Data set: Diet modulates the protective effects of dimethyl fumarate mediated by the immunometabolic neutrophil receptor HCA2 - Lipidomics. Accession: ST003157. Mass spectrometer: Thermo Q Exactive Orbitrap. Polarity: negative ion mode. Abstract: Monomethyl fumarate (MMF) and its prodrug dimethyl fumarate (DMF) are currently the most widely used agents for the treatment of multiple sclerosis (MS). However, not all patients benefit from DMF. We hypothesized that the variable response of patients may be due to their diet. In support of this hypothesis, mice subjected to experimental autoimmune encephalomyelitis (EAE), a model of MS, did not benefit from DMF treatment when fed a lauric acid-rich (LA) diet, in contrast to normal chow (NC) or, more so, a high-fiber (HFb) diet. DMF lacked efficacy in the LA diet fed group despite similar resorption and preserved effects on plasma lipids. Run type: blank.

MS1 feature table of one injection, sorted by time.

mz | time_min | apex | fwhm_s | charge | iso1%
1163.807 | 23.61 | 2.1e4 | 72 | - | -
620.859 | 23.61 | 1.7e4 | 20 | - | -
1147.820 | 23.61 | 1.6e4 | 7 | - | -
974.816 | 23.63 | 2.4e4 | 232 | - | -
1109.898 | 23.63 | 2.0e4 | 11 | - | -
672.862 | 23.63 | 2.0e4 | 16 | - | -
1110.793 | 23.63 | 2.0e4 | 25 | - | -
604.873 | 23.63 | 1.8e4 | 50 | - | -
1109.029 | 23.63 | 1.8e4 | 15 | - | -
808.841 | 23.63 | 1.8e4 | 27 | - | -
1559.402 | 23.63 | 1.8e4 | 7 | - | -
1239.134 | 23.63 | 1.7e4 | 24 | - | -
704.898 | 23.63 | 1.6e4 | 5 | - | -
1112.741 | 23.65 | 2.3e4 | 30 | - | -
1001.815 | 23.65 | 2.2e4 | 57 | - | -
1576.399 | 23.65 | 2.1e4 | 8 | 1 | 129
957.817 | 23.65 | 1.9e4 | 9 | - | -
881.826 | 23.65 | 1.7e4 | 12 | - | -
555.098 | 23.65 | 1.7e4 | 7 | - | -
834.910 | 23.65 | 1.4e4 | 12 | - | -
1032.815 | 23.68 | 2.5e4 | 18 | - | -
685.866 | 23.68 | 2.1e4 | 28 | - | -
634.119 | 23.68 | 2.0e4 | 177 | - | -
1486.755 | 23.68 | 2.0e4 | 23 | - | -
1137.791 | 23.68 | 1.7e4 | 12 | - | -
1322.227 | 23.68 | 1.6e4 | 19 | - | -
876.830 | 23.68 | 1.5e4 | 8 | - | -
623.086 | 23.68 | 1.3e4 | 5 | - | -
1472.736 | 23.70 | 1.6e4 | 12 | - | -
1037.827 | 23.72 | 2.4e4 | 37 | - | -
896.839 | 23.72 | 2.3e4 | 50 | - | -
1194.996 | 23.72 | 2.3e4 | 8 | - | -
715.119 | 23.72 | 2.2e4 | 233 | - | -
1325.117 | 23.72 | 2.1e4 | 9 | - | -
967.743 | 23.72 | 1.9e4 | 35 | - | -
1238.132 | 23.74 | 2.1e4 | 12 | - | -
733.834 | 23.74 | 1.3e4 | 16 | - | -
1126.758 | 23.77 | 2.6e4 | 94 | - | -
816.828 | 23.77 | 1.8e4 | 24 | - | -
1228.817 | 23.79 | 2.2e4 | 48 | - | -
1475.306 | 23.79 | 2.1e4 | 24 | - | -
1587.428 | 23.81 | 2.1e4 | 15 | - | -
1194.750 | 23.81 | 2.1e4 | 16 | - | -
1069.803 | 23.81 | 2.0e4 | 39 | - | -
1408.735 | 23.81 | 1.9e4 | 24 | - | -
1123.779 | 23.81 | 1.9e4 | 9 | - | -
1201.790 | 23.81 | 1.9e4 | 30 | - | -
720.830 | 23.81 | 1.7e4 | 7 | - | -
700.913 | 23.81 | 1.7e4 | 46 | - | -
768.900 | 23.81 | 1.6e4 | 32 | - | -
855.836 | 23.83 | 2.4e4 | 71 | - | -
894.844 | 23.83 | 2.4e4 | 76 | - | -
1391.214 | 23.83 | 2.2e4 | 20 | - | -
1107.806 | 23.83 | 2.2e4 | 11 | - | -
1003.788 | 23.83 | 2.0e4 | 21 | - | -
1128.898 | 23.83 | 2.0e4 | 56 | - | -
1547.365 | 23.83 | 2.0e4 | 11 | - | -
908.862 | 23.83 | 1.7e4 | 16 | - | -
869.809 | 23.83 | 1.4e4 | 13 | - | -
1079.831 | 23.86 | 2.7e4 | 31 | - | -
1059.799 | 23.86 | 2.0e4 | 22 | - | -
620.859 | 23.86 | 1.8e4 | 14 | - | -
309.175 | 23.86 | 1.5e4 | 8 | - | -
1503.338 | 23.88 | 2.3e4 | 57 | - | -
650.846 | 23.88 | 1.7e4 | 14 | - | -
1174.790 | 23.88 | 1.5e4 | 12 | - | -
933.828 | 23.90 | 2.4e4 | 35 | - | -
1206.771 | 23.90 | 2.0e4 | 39 | - | -
1005.827 | 23.90 | 1.7e4 | 27 | - | -
494.912 | 23.90 | 1.5e4 | 14 | - | -
949.817 | 23.92 | 2.1e4 | 39 | - | -
1108.896 | 23.92 | 1.7e4 | 8 | - | -
704.898 | 23.92 | 1.7e4 | 10 | - | -
869.086 | 23.92 | 1.7e4 | 14 | - | -
1325.118 | 23.94 | 2.3e4 | 18 | - | -
1071.775 | 23.94 | 2.1e4 | 15 | - | -
865.840 | 23.94 | 2.0e4 | 23 | - | -
906.070 | 23.94 | 1.9e4 | 148 | - | -
1585.427 | 23.94 | 1.8e4 | 22 | - | -
672.863 | 23.94 | 1.6e4 | 15 | - | -
397.227 | 23.94 | 1.6e4 | 18 | - | -
1085.791 | 23.94 | 1.4e4 | 16 | - | -
1191.767 | 23.97 | 2.2e4 | 18 | - | -
699.881 | 23.97 | 2.1e4 | 8 | - | -
420.842 | 23.97 | 1.7e4 | 16 | - | -
1156.043 | 23.99 | 2.4e4 | 165 | - | -
330.964 | 23.99 | 2.4e4 | 270 | - | -
1022.802 | 23.99 | 2.2e4 | 18 | - | -
1549.365 | 23.99 | 2.1e4 | 42 | - | -
715.118 | 23.99 | 1.9e4 | 12 | - | -
958.713 | 23.99 | 1.5e4 | 12 | - | -
832.855 | 23.99 | 1.5e4 | 7 | - | -
946.684 | 24.01 | 2.2e4 | 11 | - | -
255.233 | 24.01 | 1.6e4 | 15 | - | -
340.204 | 24.01 | 1.5e4 | 44 | - | -
1519.335 | 24.04 | 2.8e4 | 81 | 1 | 106
767.869 | 24.06 | 2.2e4 | 27 | - | -
1147.817 | 24.06 | 2.2e4 | 18 | - | -
1576.402 | 24.06 | 1.5e4 | 12 | - | -
1297.086 | 24.08 | 2.7e4 | 27 | - | -
1391.213 | 24.08 | 2.6e4 | 22 | - | -
526.896 | 24.08 | 2.5e4 | 303 | - | -
1058.770 | 24.08 | 2.5e4 | 7 | - | -
963.025 | 24.08 | 2.4e4 | 85 | - | -
1099.869 | 24.08 | 2.3e4 | 35 | - | -
918.892 | 24.08 | 2.0e4 | 44 | - | -
856.804 | 24.08 | 2.0e4 | 31 | - | -
808.882 | 24.08 | 1.8e4 | 17 | - | -
679.398 | 24.08 | 1.7e4 | 12 | - | -
650.364 | 24.08 | 1.6e4 | 14 | - | -
1217.778 | 24.11 | 2.1e4 | 23 | - | -
728.474 | 24.13 | 1.7e4 | 12 | - | -
456.911 | 24.13 | 1.7e4 | 14 | - | -
1120.817 | 24.15 | 2.3e4 | 21 | - | -
351.135 | 24.15 | 2.1e4 | 18 | - | -
740.894 | 24.15 | 1.9e4 | 46 | - | -
1044.837 | 24.15 | 1.8e4 | 11 | - | -
1251.056 | 24.15 | 1.7e4 | 9 | - | -
869.851 | 24.15 | 1.7e4 | 7 | - | -
1295.198 | 24.15 | 1.5e4 | 15 | - | -
789.526 | 24.17 | 2.4e4 | 58 | - | -
768.900 | 24.17 | 1.6e4 | 14 | - | -
923.823 | 24.20 | 2.5e4 | 53 | - | -
1025.804 | 24.20 | 2.4e4 | 10 | - | -
1667.965 | 24.20 | 2.4e4 | 22 | - | -
992.777 | 24.20 | 2.3e4 | 33 | - | -
895.037 | 24.20 | 2.2e4 | 40 | - | -
1567.970 | 24.20 | 2.0e4 | 34 | - | -
1039.820 | 24.20 | 2.0e4 | 10 | - | -
976.849 | 24.20 | 1.9e4 | 11 | - | -
1575.396 | 24.20 | 1.8e4 | 14 | - | -
937.075 | 24.20 | 1.6e4 | 15 | - | -
1096.774 | 24.20 | 1.5e4 | 10 | - | -
1521.336 | 24.22 | 2.5e4 | 56 | - | -
778.495 | 24.22 | 2.4e4 | 26 | - | -
1123.776 | 24.22 | 2.0e4 | 12 | - | -
1185.962 | 24.22 | 2.0e4 | 15 | - | -
857.829 | 24.22 | 1.9e4 | 19 | - | -
1557.394 | 24.22 | 1.9e4 | 11 | - | -
1069.800 | 24.22 | 1.9e4 | 10 | - | -
623.086 | 24.22 | 1.6e4 | 12 | - | -
974.057 | 24.22 | 1.6e4 | 20 | - | -
836.888 | 24.22 | 1.3e4 | 5 | - | -
672.908 | 24.24 | 1.8e4 | 60 | - | -
971.833 | 24.26 | 2.2e4 | 45 | - | -
511.886 | 24.26 | 1.8e4 | 34 | - | -
494.912 | 24.26 | 1.5e4 | 11 | - | -
1126.759 | 24.29 | 2.6e4 | 19 | - | -
974.817 | 24.29 | 2.3e4 | 37 | - | -
1001.815 | 24.29 | 2.3e4 | 5 | - | -
1003.834 | 24.29 | 2.1e4 | 16 | - | -
925.820 | 24.29 | 1.9e4 | 14 | - | -
1134.797 | 24.29 | 1.6e4 | 14 | - | -
1166.989 | 24.31 | 2.6e4 | 26 | - | -
674.888 | 24.31 | 2.5e4 | 248 | - | -
514.801 | 24.31 | 2.3e4 | 8 | - | -
1215.802 | 24.31 | 2.3e4 | 10 | - | -
628.892 | 24.31 | 2.3e4 | 23 | - | -
1642.488 | 24.31 | 2.1e4 | 10 | - | -
1586.428 | 24.31 | 2.1e4 | 41 | - | -
374.907 | 24.31 | 2.0e4 | 15 | - | -
1279.087 | 24.33 | 2.5e4 | 31 | - | -
1297.084 | 24.33 | 2.1e4 | 18 | - | -
672.863 | 24.33 | 1.8e4 | 14 | - | -
1438.247 | 24.33 | 1.8e4 | 12 | - | -
910.678 | 24.33 | 1.7e4 | 16 | - | -
869.087 | 24.33 | 1.6e4 | 19 | - | -
987.070 | 24.35 | 2.7e4 | 150 | - | -
1614.457 | 24.35 | 2.5e4 | 19 | - | -
985.746 | 24.35 | 2.4e4 | 30 | - | -
1547.362 | 24.35 | 2.2e4 | 27 | - | -
854.615 | 24.35 | 2.1e4 | 36 | - | -
1180.728 | 24.35 | 1.8e4 | 15 | - | -
724.430 | 24.38 | 2.5e4 | 53 | - | -
1128.755 | 24.38 | 2.5e4 | 10 | - | -
711.840 | 24.38 | 2.4e4 | 34 | - | -
685.866 | 24.38 | 2.4e4 | 14 | - | -
740.851 | 24.38 | 2.1e4 | 17 | - | -
1242.772 | 24.38 | 2.0e4 | 7 | - | -
889.831 | 24.38 | 1.9e4 | 21 | - | -
1363.180 | 24.38 | 1.8e4 | 12 | - | -
1182.725 | 24.38 | 1.7e4 | 18 | 3 | 164
1051.838 | 24.38 | 1.6e4 | 14 | - | -
906.070 | 24.38 | 1.5e4 | 11 | - | -
994.771 | 24.40 | 2.6e4 | 98 | - | -
728.510 | 24.40 | 2.3e4 | 18 | - | -
957.819 | 24.40 | 2.1e4 | 23 | - | -
882.646 | 24.40 | 2.0e4 | 48 | - | -
1531.369 | 24.40 | 2.0e4 | 8 | - | -
826.584 | 24.42 | 2.5e4 | 94 | - | -
1966.940 | 24.42 | 2.3e4 | 12 | - | -
1066.810 | 24.42 | 2.1e4 | 12 | - | -
1767.957 | 24.45 | 2.4e4 | 29 | - | -
1353.149 | 24.45 | 2.3e4 | 41 | - | -
353.201 | 24.45 | 2.2e4 | 52 | - | -
976.848 | 24.45 | 2.1e4 | 12 | - | -
770.093 | 24.45 | 2.1e4 | 108 | - | -
606.900 | 24.45 | 1.9e4 | 26 | - | -
691.074 | 24.45 | 1.7e4 | 22 | - | -
1447.275 | 24.47 | 2.6e4 | 135 | - | -
